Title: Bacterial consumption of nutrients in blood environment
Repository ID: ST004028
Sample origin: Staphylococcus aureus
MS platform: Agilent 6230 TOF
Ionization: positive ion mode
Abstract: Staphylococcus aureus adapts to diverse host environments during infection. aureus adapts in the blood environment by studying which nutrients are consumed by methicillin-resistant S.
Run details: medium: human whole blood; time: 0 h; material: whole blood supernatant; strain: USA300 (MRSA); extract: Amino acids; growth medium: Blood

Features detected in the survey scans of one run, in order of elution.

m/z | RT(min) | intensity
451.286 | 5.01 | 8.4e3
422.232 | 5.01 | 8.2e3
210.054 | 5.01 | 8.1e3
398.329 | 5.01 | 7.9e3
553.374 | 5.02 | 3.3e4
824.555 | 5.02 | 1.4e4
527.283 | 5.02 | 1.2e4
463.212 | 5.02 | 1.2e4
457.342 | 5.02 | 1.1e4
221.097 | 5.04 | 3.7e4
798.538 | 5.04 | 2.7e4
147.092 | 5.04 | 1.8e4
843.426 | 5.04 | 1.2e4
104.105 | 5.04 | 9.6e3
413.288 | 5.04 | 8.9e3
169.095 | 5.04 | 8.5e3
465.235 | 5.06 | 1.2e4
311.131 | 5.07 | 2.1e4
302.306 | 5.07 | 1.1e4
188.126 | 5.09 | 5.1e4
328.286 | 5.09 | 2.9e4
297.064 | 5.09 | 2.3e4
350.130 | 5.09 | 2.2e4
650.443 | 5.09 | 1.4e4
834.599 | 5.09 | 1.3e4
286.270 | 5.09 | 1.2e4
220.154 | 5.09 | 1.1e4
412.191 | 5.09 | 1.0e4
453.317 | 5.09 | 9.7e3
480.252 | 5.09 | 8.9e3
235.143 | 5.09 | 7.9e3
344.258 | 5.11 | 2.0e4
314.225 | 5.11 | 1.6e4
532.237 | 5.11 | 1.4e4
218.157 | 5.11 | 1.2e4
366.111 | 5.11 | 1.0e4
556.364 | 5.11 | 9.0e3
431.176 | 5.12 | 3.9e4
768.589 | 5.12 | 3.7e4
624.377 | 5.12 | 3.3e4
